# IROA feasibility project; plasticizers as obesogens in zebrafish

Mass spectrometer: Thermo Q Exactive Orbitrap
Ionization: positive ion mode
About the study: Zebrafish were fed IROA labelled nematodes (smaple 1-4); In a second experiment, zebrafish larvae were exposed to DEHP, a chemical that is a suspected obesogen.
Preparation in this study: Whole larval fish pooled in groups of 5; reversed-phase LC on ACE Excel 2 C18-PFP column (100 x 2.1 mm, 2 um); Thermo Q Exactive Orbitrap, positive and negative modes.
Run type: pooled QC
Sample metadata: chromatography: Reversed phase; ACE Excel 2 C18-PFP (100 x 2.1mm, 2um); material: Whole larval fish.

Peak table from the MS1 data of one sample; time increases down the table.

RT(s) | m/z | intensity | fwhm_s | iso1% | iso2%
746 | 468.306 | 1.9e5 | 3 | 32 | -
746 | 359.238 | 1.5e5 | 2 | 18 | -
746 | 81.521 | 1.1e6 | 3 | - | -
746 | 163.133 | 1.6e5 | 3 | 11 | -
746 | 380.254 | 2.4e5 | 2 | 22 | -
746 | 104.107 | 1.7e5 | 3 | 7 | -
748 | 191.143 | 4.5e5 | 3 | 14 | -
748 | 213.148 | 1.5e5 | 3 | 15 | -
748 | 81.521 | 1.1e6 | 2 | - | -
750 | 215.163 | 2.0e5 | 3 | 15 | -
750 | 376.201 | 1.7e5 | 4 | 26 | 5
751 | 245.174 | 3.5e5 | 3 | 14 | -
752 | 79.018 | 1.9e5 | 6 | - | -
753 | 407.301 | 3.8e5 | 3 | 25 | 4
753 | 228.120 | 2.2e5 | 3 | 26 | -
753 | 421.317 | 7.9e5 | 3 | 25 | 4
753 | 414.214 | 1.7e5 | 3 | 27 | 8
755 | 200.201 | 1.9e5 | 5 | 13 | -
755 | 81.521 | 9.9e5 | 3 | - | -
755 | 199.169 | 6.0e5 | 3 | 12 | -
755 | 111.117 | 4.0e5 | 3 | 9 | -
755 | 193.122 | 1.6e5 | 3 | 14 | -
756 | 209.154 | 4.3e5 | 3 | 15 | -
757 | 308.125 | 9.3e5 | 4 | 19 | 2
757 | 179.106 | 8.4e5 | 3 | 11 | 1
758 | 79.018 | 1.8e5 | 5 | - | -
758 | 81.521 | 8.9e5 | 2 | - | -
759 | 219.113 | 4.3e5 | 3 | 13 | -
759 | 263.102 | 3.3e5 | 3 | 14 | -
759 | 341.146 | 3.6e5 | 3 | 19 | 3
760 | 272.257 | 2.4e5 | 3 | 17 | -
760 | 79.018 | 1.6e5 | 2 | - | -
760 | 81.521 | 9.2e5 | 6 | - | -
761 | 140.068 | 1.1e6 | 4 | 5 | -
761 | 295.191 | 2.8e5 | 2 | 20 | -
762 | 331.211 | 3.2e5 | 2 | 19 | -
762 | 494.324 | 1.9e5 | 3 | 29 | -
762 | 353.193 | 4.1e5 | 2 | 17 | -
762 | 518.323 | 4.1e5 | 3 | 30 | 6
762 | 302.134 | 2.0e5 | 2 | 17 | -
762 | 348.238 | 1.6e5 | 2 | 19 | -
762 | 79.018 | 2.1e5 | 1 | - | -
762 | 120.081 | 1.8e5 | 2 | 11 | -
763 | 542.322 | 7.5e5 | 2 | 30 | 6
763 | 313.236 | 2.0e5 | 3 | 18 | -
763 | 262.630 | 6.6e5 | 2 | 31 | -
763 | 933.520 | 3.9e5 | 2 | 52 | 16
763 | 483.230 | 3.4e5 | 3 | 25 | 10
763 | 490.336 | 3.2e5 | 2 | 28 | 5
763 | 195.137 | 3.2e5 | 3 | 11 | -
763 | 331.248 | 2.9e5 | 2 | 20 | -
763 | 489.241 | 2.1e5 | 3 | - | -
763 | 476.321 | 1.7e5 | 2 | - | -
763 | 275.184 | 2.7e5 | 2 | 19 | -
763 | 171.101 | 2.2e5 | 2 | 10 | -
765 | 140.068 | 1.1e6 | 5 | 5 | -
765 | 156.042 | 1.7e5 | 25 | - | -
766 | 81.521 | 7.5e5 | 2 | - | -
767 | 208.099 | 4.1e5 | 2 | 23 | -
767 | 79.018 | 1.6e5 | 5 | - | -
767 | 437.193 | 2.2e5 | 3 | 27 | 5
768 | 281.247 | 1.4e5 | 3 | 19 | -
768 | 299.256 | 1.4e5 | 2 | 21 | -
768 | 81.521 | 8.0e5 | 2 | - | -
768 | 297.081 | 2.3e5 | 2 | 26 | 16
768 | 223.063 | 1.9e5 | 3 | - | -
768 | 171.138 | 1.4e5 | 3 | 10 | -
768 | 337.074 | 4.9e5 | 3 | 26 | 16
770 | 81.521 | 7.7e5 | 2 | - | -
771 | 516.303 | 1.5e5 | 3 | 30 | -
771 | 266.638 | 1.9e5 | 3 | 26 | -
772 | 81.521 | 6.9e5 | 1 | - | -
772 | 79.018 | 1.5e5 | 2 | - | -
773 | 227.199 | 1.9e5 | 3 | 15 | -
773 | 249.182 | 1.5e5 | 3 | 12 | -
773 | 81.521 | 7.0e5 | 3 | - | -
774 | 79.018 | 1.4e5 | 1 | - | -
774 | 478.291 | 5.1e5 | 2 | 28 | 4
775 | 251.164 | 2.6e5 | 2 | 18 | -
775 | 161.132 | 4.7e5 | 2 | 11 | -
776 | 502.290 | 5.9e5 | 3 | 30 | 7
776 | 79.018 | 1.5e5 | 5 | - | -
777 | 526.293 | 2.2e5 | 2 | 32 | -
778 | 258.279 | 1.4e5 | 3 | 16 | -
778 | 334.294 | 1.3e5 | 3 | 20 | -
778 | 299.256 | 1.1e6 | 3 | 19 | 2
778 | 81.521 | 6.4e5 | 2 | - | -
778 | 281.247 | 5.0e5 | 3 | 20 | 2
778 | 339.250 | 3.3e5 | 3 | 19 | -
778 | 317.268 | 2.4e5 | 3 | 20 | -
778 | 219.138 | 1.5e5 | 3 | 22 | -
779 | 255.193 | 4.1e5 | 2 | 14 | -
779 | 233.210 | 2.7e5 | 3 | 14 | -
781 | 70.013 | 1.4e5 | 11 | - | -
782 | 250.117 | 5.5e5 | 3 | 13 | -
782 | 542.322 | 3.7e5 | 3 | 31 | -
782 | 279.646 | 3.1e5 | 3 | 30 | -
782 | 227.200 | 2.0e5 | 3 | 13 | -
782 | 440.358 | 1.5e5 | 5 | 23 | 5
782 | 544.340 | 1.1e6 | 3 | 32 | 6
783 | 81.521 | 5.7e5 | 3 | - | -
783 | 568.336 | 1.6e5 | 3 | 35 | 9
783 | 566.322 | 1.5e5 | 3 | 28 | -
783 | 459.296 | 6.5e5 | 2 | 25 | 5
783 | 259.190 | 3.8e5 | 3 | 17 | 2
783 | 481.276 | 2.3e5 | 2 | 30 | 5
783 | 476.323 | 1.9e5 | 3 | 26 | -
783 | 526.293 | 5.7e5 | 3 | 30 | 5
784 | 258.624 | 1.7e5 | 3 | 27 | -
784 | 502.290 | 1.3e6 | 3 | 27 | -
784 | 319.071 | 9.2e5 | 3 | 19 | 32
784 | 396.332 | 1.9e5 | 9 | 27 | -
785 | 81.521 | 5.6e5 | 5 | - | -
786 | 482.325 | 8.9e5 | 3 | 28 | 4
787 | 179.106 | 2.9e5 | 3 | 13 | -
787 | 494.325 | 1.6e5 | 3 | 30 | 6
787 | 209.154 | 5.2e5 | 3 | 13 | -
788 | 352.304 | 2.6e5 | 6 | 18 | -
788 | 335.278 | 1.3e5 | 6 | 22 | -
789 | 239.127 | 9.7e5 | 2 | 14 | 2
789 | 196.151 | 3.3e5 | 3 | - | -
789 | 295.191 | 2.7e5 | 3 | 21 | -
789 | 590.319 | 1.5e5 | 2 | 28 | -
789 | 568.336 | 1.1e6 | 2 | 35 | 8
789 | 566.322 | 5.2e5 | 3 | 35 | -
790 | 291.646 | 3.9e5 | 3 | 37 | -
790 | 79.018 | 1.5e5 | 2 | - | -
790 | 197.154 | 1.9e5 | 3 | 11 | -
790 | 84.064 | 4.1e5 | 4 | - | -
790 | 308.279 | 2.4e5 | 6 | 21 | -
790 | 291.252 | 2.0e5 | 5 | 18 | -
791 | 81.521 | 3.7e5 | 1 | - | -
791 | 79.018 | 1.5e5 | 5 | - | -
792 | 257.174 | 5.9e5 | 3 | 15 | -
793 | 81.521 | 5.0e5 | 2 | - | -
793 | 140.068 | 9.3e5 | 23 | - | -
793 | 431.314 | 1.6e5 | 3 | 35 | 5
794 | 81.521 | 5.0e5 | 3 | - | -
795 | 156.042 | 1.8e5 | 14 | 8 | 9
795 | 269.209 | 1.6e5 | 5 | - | -
795 | 313.234 | 1.4e5 | 11 | 20 | -
796 | 454.292 | 1.4e5 | 3 | 25 | -
799 | 81.521 | 4.4e5 | 6 | - | -
799 | 508.340 | 1.8e5 | 3 | 29 | 6
800 | 352.304 | 1.4e5 | 4 | 19 | -
802 | 383.168 | 1.6e5 | 3 | 20 | -
803 | 570.353 | 3.3e5 | 3 | 34 | 7
803 | 546.355 | 2.2e5 | 3 | 35 | 7
803 | 308.279 | 1.4e5 | 4 | 20 | -
803 | 81.521 | 4.5e5 | 2 | - | -
804 | 267.172 | 2.0e5 | 2 | 14 | -
804 | 490.336 | 1.9e5 | 2 | 28 | 6
804 | 473.310 | 5.4e5 | 2 | 29 | 5
804 | 495.290 | 1.6e5 | 2 | 28 | -
804 | 504.309 | 1.4e5 | 2 | 33 | -
804 | 167.070 | 1.1e6 | 3 | 10 | 1
806 | 267.647 | 1.6e5 | 4 | 33 | -
807 | 288.159 | 2.4e5 | 4 | 27 | -
807 | 518.322 | 1.2e6 | 3 | 27 | -
808 | 454.292 | 1.2e6 | 3 | 23 | 4
808 | 81.521 | 3.9e5 | 4 | - | -
809 | 480.307 | 1.8e5 | 3 | 26 | 6
810 | 269.209 | 1.4e5 | 5 | 19 | -
811 | 568.336 | 1.6e5 | 3 | 33 | -
812 | 352.304 | 5.1e5 | 2 | 18 | 4
812 | 335.278 | 3.0e5 | 2 | 15 | -
812 | 357.261 | 2.2e5 | 3 | 20 | -
813 | 279.158 | 7.5e5 | 3 | 19 | 2
813 | 149.023 | 6.8e5 | 3 | 8 | -
813 | 167.034 | 4.8e5 | 3 | 9 | -
813 | 124.087 | 6.3e5 | 126 | - | -
814 | 81.521 | 3.5e5 | 4 | - | -
814 | 225.148 | 3.5e5 | 2 | 13 | -
814 | 337.103 | 1.9e5 | 2 | 19 | -
815 | 308.279 | 6.1e5 | 2 | 19 | 2
815 | 291.252 | 5.0e5 | 2 | 17 | 3
815 | 313.233 | 4.4e5 | 2 | 18 | 2
815 | 149.059 | 1.4e5 | 2 | 10 | -
815 | 553.332 | 1.4e5 | 2 | 33 | -
816 | 228.268 | 2.1e5 | 7 | 18 | -
816 | 531.351 | 4.2e5 | 2 | 30 | 6
816 | 267.646 | 4.0e5 | 5 | - | -
816 | 548.379 | 2.2e5 | 3 | 32 | 10
817 | 276.651 | 3.7e5 | 4 | 7 | -
817 | 515.312 | 2.5e5 | 4 | 53 | -
817 | 199.169 | 1.4e5 | 4 | 16 | -
817 | 288.160 | 4.8e5 | 5 | 23 | -
817 | 297.166 | 2.8e5 | 4 | 34 | -
817 | 81.521 | 1.7e5 | 1 | - | -
817 | 496.647 | 1.4e5 | 2 | 25 | -
818 | 421.230 | 3.8e5 | 3 | 20 | -
818 | 84.064 | 4.8e5 | 6 | - | -
819 | 522.353 | 1.4e6 | 4 | 28 | 6
819 | 480.307 | 1.2e6 | 2 | 28 | 5
820 | 81.521 | 2.5e5 | 3 | - | -
820 | 247.226 | 3.2e5 | 3 | 17 | -
820 | 269.209 | 2.0e5 | 3 | 13 | -
822 | 170.096 | 1.4e5 | 3 | - | -
823 | 81.521 | 2.7e5 | 1 | - | -
823 | 438.296 | 1.8e5 | 3 | 24 | -
824 | 258.279 | 2.3e5 | 3 | 20 | -
824 | 81.521 | 2.8e5 | 1 | - | -
825 | 81.521 | 2.5e5 | 2 | - | -
825 | 239.164 | 2.4e5 | 3 | 16 | -
828 | 347.125 | 1.4e5 | 3 | 23 | -
828 | 279.101 | 5.9e5 | 2 | 20 | 2
828 | 251.069 | 1.7e5 | 3 | 18 | -
829 | 280.655 | 3.7e5 | 4 | 30 | -
831 | 204.138 | 6.0e5 | 2 | 16 | -
831 | 81.521 | 2.4e5 | 2 | - | -
832 | 140.068 | 8.6e5 | 22 | - | -
832 | 214.253 | 4.4e5 | 4 | 16 | -
833 | 482.360 | 5.1e5 | 5 | 26 | 5
834 | 411.093 | 9.9e5 | 3 | 34 | 20
834 | 371.100 | 8.0e5 | 3 | 35 | 21
834 | 389.109 | 5.2e5 | 3 | 38 | 21
834 | 297.081 | 2.0e5 | 3 | 27 | 14
834 | 223.063 | 1.8e5 | 3 | - | -
834 | 167.055 | 1.3e5 | 3 | - | -
835 | 81.521 | 2.3e5 | 5 | - | -
835 | 209.154 | 5.0e5 | 3 | 16 | -
837 | 480.343 | 3.4e5 | 4 | 28 | -
838 | 81.521 | 2.1e5 | 2 | - | -
838 | 451.230 | 1.7e5 | 2 | - | -
838 | 300.290 | 2.7e5 | 3 | 20 | -
840 | 81.521 | 1.9e5 | 1 | - | -
841 | 81.521 | 2.0e5 | 5 | - | -
841 | 325.144 | 1.4e5 | 2 | 27 | -
843 | 510.356 | 3.8e5 | 4 | 28 | 6
844 | 508.376 | 3.1e5 | 5 | 33 | -
844 | 548.368 | 2.6e5 | 3 | 31 | 6
844 | 209.154 | 1.9e5 | 3 | 12 | -
847 | 81.521 | 1.7e5 | 3 | - | -
847 | 690.444 | 1.5e5 | 3 | 43 | 15
847 | 673.411 | 1.5e5 | 4 | 39 | 10
849 | 249.184 | 4.3e5 | 3 | 18 | -
849 | 283.224 | 1.4e5 | 3 | 18 | -
849 | 81.521 | 1.7e5 | 1 | - | -
849 | 366.319 | 2.0e5 | 3 | 23 | -
850 | 510.356 | 9.1e5 | 3 | 28 | 6
850 | 363.220 | 2.3e5 | 3 | 19 | -
851 | 81.520 | 1.6e5 | 2 | - | -
852 | 322.236 | 4.1e5 | 3 | 24 | 3
852 | 308.220 | 3.2e5 | 3 | 22 | 3
852 | 161.096 | 2.9e5 | 3 | 10 | -
852 | 255.231 | 2.0e5 | 3 | 21 | -
853 | 277.178 | 1.2e6 | 3 | 18 | 2
853 | 299.161 | 1.2e6 | 3 | 18 | 2
853 | 203.107 | 6.2e5 | 3 | 14 | -
853 | 315.135 | 2.3e5 | 3 | 17 | 8
853 | 305.267 | 1.8e5 | 3 | 19 | -
853 | 81.521 | 1.7e5 | 4 | - | -
853 | 322.293 | 2.5e5 | 3 | 21 | -
853 | 327.250 | 1.7e5 | 3 | 19 | -
858 | 219.174 | 8.1e5 | 3 | 15 | 1
858 | 482.325 | 1.5e5 | 3 | 26 | 5
859 | 283.224 | 2.6e5 | 3 | 17 | -
859 | 261.241 | 2.5e5 | 3 | 18 | -
861 | 269.246 | 2.6e5 | 3 | 18 | -
868 | 283.262 | 2.8e5 | 3 | 22 | -
871 | 370.295 | 1.4e5 | 4 | 22 | -
872 | 277.178 | 7.2e5 | 3 | 19 | 2
872 | 262.143 | 3.0e5 | 3 | 19 | -
872 | 203.107 | 1.9e5 | 3 | 14 | -
873 | 365.135 | 3.6e5 | 7 | - | -
874 | 546.351 | 2.1e5 | 5 | 32 | 7
876 | 283.262 | 2.4e5 | 3 | 23 | -
876 | 718.475 | 3.8e5 | 2 | 41 | 11
876 | 723.432 | 2.3e5 | 2 | 44 | 11
876 | 163.075 | 6.4e5 | 7 | 10 | -
876 | 701.448 | 3.6e5 | 2 | 40 | 11
876 | 343.153 | 3.0e5 | 6 | 23 | -
876 | 723.423 | 2.8e5 | 3 | 38 | 10
877 | 360.180 | 1.7e5 | 3 | 25 | -
877 | 474.303 | 5.1e5 | 3 | 27 | 4
877 | 457.277 | 2.1e5 | 3 | 27 | -
877 | 479.260 | 4.1e5 | 3 | 25 | 5
878 | 526.430 | 1.7e5 | 6 | 32 | 7
883 | 482.405 | 3.1e5 | 6 | 28 | 7
883 | 313.144 | 5.0e5 | 2 | 22 | 3
883 | 301.237 | 2.0e5 | 2 | 20 | -
884 | 301.141 | 5.9e5 | 5 | 18 | 2
884 | 205.086 | 1.0e6 | 2 | 12 | 1
884 | 275.258 | 1.6e5 | 3 | 21 | -
885 | 527.377 | 1.7e5 | 5 | - | -
885 | 380.335 | 2.1e5 | 3 | 22 | -
886 | 466.327 | 1.5e5 | 3 | - | -
887 | 443.335 | 1.5e5 | 6 | 30 | -
888 | 438.379 | 4.2e5 | 6 | 23 | 4
888 | 228.232 | 1.9e5 | 2 | 17 | -
890 | 445.120 | 7.5e5 | 3 | 40 | 29
890 | 463.129 | 6.4e5 | 3 | 41 | 27
890 | 485.110 | 4.0e5 | 3 | 42 | 27
890 | 480.157 | 3.7e5 | 3 | 43 | 27
890 | 223.063 | 3.3e5 | 3 | - | -
890 | 371.100 | 2.6e5 | 3 | 34 | 20
890 | 190.071 | 2.4e5 | 3 | - | -
890 | 167.055 | 2.2e5 | 3 | - | -
890 | 297.081 | 2.1e5 | 3 | 26 | 13
890 | 149.044 | 1.7e5 | 3 | - | -
890 | 488.322 | 1.6e5 | 2 | 28 | -
890 | 341.265 | 1.4e5 | 3 | 20 | -
891 | 336.309 | 2.3e5 | 3 | 20 | -
891 | 319.284 | 1.5e5 | 3 | 21 | -
891 | 550.383 | 1.4e5 | 5 | 33 | -
891 | 227.200 | 1.4e5 | 3 | 12 | -
893 | 394.352 | 5.2e5 | 7 | 23 | 4
893 | 399.308 | 1.9e5 | 6 | 26 | -
893 | 377.324 | 1.9e5 | 7 | 26 | 4
897 | 275.258 | 2.0e5 | 3 | 20 | -
897 | 297.239 | 1.7e5 | 3 | 17 | -
898 | 350.325 | 4.8e5 | 7 | 20 | -
898 | 333.299 | 2.5e5 | 7 | 20 | -
898 | 355.280 | 2.4e5 | 7 | 19 | -
898 | 299.256 | 1.6e5 | 3 | 21 | -
899 | 90.526 | 1.6e5 | 16 | - | -
903 | 199.169 | 3.1e5 | 3 | 12 | -
903 | 111.117 | 1.6e5 | 3 | 11 | -
908 | 502.338 | 1.5e5 | 5 | 33 | 7
908 | 349.201 | 2.0e5 | 2 | 21 | -
908 | 371.182 | 1.8e5 | 3 | 19 | -
911 | 300.290 | 2.0e5 | 3 | 22 | -
913 | 125.096 | 2.9e5 | 3 | 9 | -
913 | 443.238 | 1.5e5 | 3 | 29 | -
914 | 280.263 | 1.5e5 | 3 | 19 | -
916 | 407.278 | 3.9e5 | 3 | 26 | 4
916 | 429.261 | 1.9e5 | 3 | 26 | -
916 | 149.023 | 1.6e5 | 7 | 9 | -
918 | 355.283 | 2.5e5 | 3 | 20 | -
920 | 283.262 | 2.6e5 | 3 | 24 | -
920 | 303.231 | 2.0e5 | 2 | 24 | -
926 | 119.086 | 2.4e5 | 3 | 9 | -
926 | 415.304 | 4.1e5 | 2 | 26 | 4
926 | 432.331 | 2.1e5 | 2 | 29 | -
926 | 437.284 | 2.0e5 | 3 | 29 | 5
927 | 221.153 | 2.1e5 | 3 | 17 | -
928 | 74.060 | 1.6e5 | 58 | - | -
928 | 279.231 | 1.0e6 | 3 | 21 | 2
928 | 330.335 | 6.9e5 | 6 | 23 | 3
930 | 149.023 | 1.4e5 | 4 | - | -
932 | 85.076 | 1.7e5 | 1 | - | -
934 | 424.343 | 2.5e5 | 5 | 30 | 5
937 | 311.294 | 1.3e5 | 3 | 23 | -
941 | 554.174 | 9.5e5 | 3 | 48 | 35
941 | 371.100 | 8.1e5 | 3 | 33 | 20
941 | 559.132 | 2.6e5 | 3 | 52 | 37
941 | 223.063 | 1.6e5 | 3 | - | -
941 | 331.190 | 1.5e5 | 3 | 25 | -
945 | 329.247 | 5.8e5 | 2 | 25 | 4
945 | 71.085 | 1.4e5 | 2 | - | -
946 | 256.300 | 1.9e5 | 7 | 17 | -
946 | 71.085 | 1.7e5 | 6 | - | -
947 | 85.076 | 3.5e5 | 1 | - | -
947 | 81.045 | 1.7e5 | 1 | - | -
947 | 99.055 | 1.5e5 | 6 | - | -
949 | 760.581 | 1.8e5 | 180 | - | -
949 | 242.263 | 5.5e5 | 2 | - | -
949 | 127.111 | 2.5e5 | 3 | 8 | -
949 | 422.290 | 1.3e5 | 3 | 25 | -
950 | 242.179 | 2.4e5 | 2 | 17 | -
951 | 437.231 | 1.6e5 | 111 | - | -
951 | 530.370 | 3.6e5 | 3 | 35 | -
951 | 74.060 | 1.7e5 | 11 | - | -
951 | 535.322 | 1.9e5 | 3 | 31 | -
951 | 85.076 | 1.4e5 | 1 | - | -
955 | 242.263 | 1.6e5 | 3 | - | -
956 | 255.231 | 3.9e5 | 3 | 19 | 1
959 | 85.076 | 1.9e5 | 1 | - | -
959 | 305.247 | 1.1e6 | 3 | 21 | 2
963 | 315.251 | 8.8e5 | 4 | 19 | 3
963 | 337.235 | 3.3e5 | 3 | 18 | 3
963 | 332.278 | 2.5e5 | 3 | 19 | 3
963 | 177.127 | 1.9e5 | 3 | 14 | -
964 | 85.076 | 1.5e5 | 1 | - | -
964 | 81.045 | 1.3e5 | 2 | - | -
965 | 313.272 | 2.4e5 | 4 | 22 | -
965 | 331.282 | 7.6e5 | 4 | 20 | -
965 | 256.263 | 4.4e5 | 3 | 19 | -
966 | 255.231 | 1.6e5 | 4 | 17 | -
967 | 85.076 | 1.4e5 | 1 | - | -
968 | 331.262 | 1.4e5 | 3 | 12 | -
969 | 127.112 | 2.7e5 | 3 | 9 | -
971 | 282.279 | 1.1e6 | 4 | 19 | 2
971 | 223.169 | 1.6e5 | 3 | 14 | -
972 | 85.076 | 2.4e5 | 1 | - | -
973 | 357.299 | 4.0e5 | 3 | 25 | 4
973 | 339.288 | 1.4e5 | 3 | 20 | -
974 | 263.237 | 1.2e6 | 3 | 20 | 2
974 | 140.068 | 9.1e5 | 4 | 5 | -
974 | 808.579 | 2.3e5 | 3 | 50 | -
974 | 325.210 | 1.4e5 | 3 | 21 | -
975 | 85.076 | 2.7e5 | 1 | - | -
975 | 99.055 | 1.4e5 | 40 | - | -
975 | 81.045 | 1.3e5 | 2 | - | -
976 | 452.241 | 2.4e5 | 106 | - | -
978 | 223.169 | 3.3e5 | 3 | 15 | -
981 | 85.076 | 1.9e5 | 1 | - | -
983 | 467.317 | 3.2e5 | 24 | - | -
984 | 282.279 | 5.1e5 | 5 | 20 | 2
986 | 445.334 | 1.8e5 | 22 | - | -
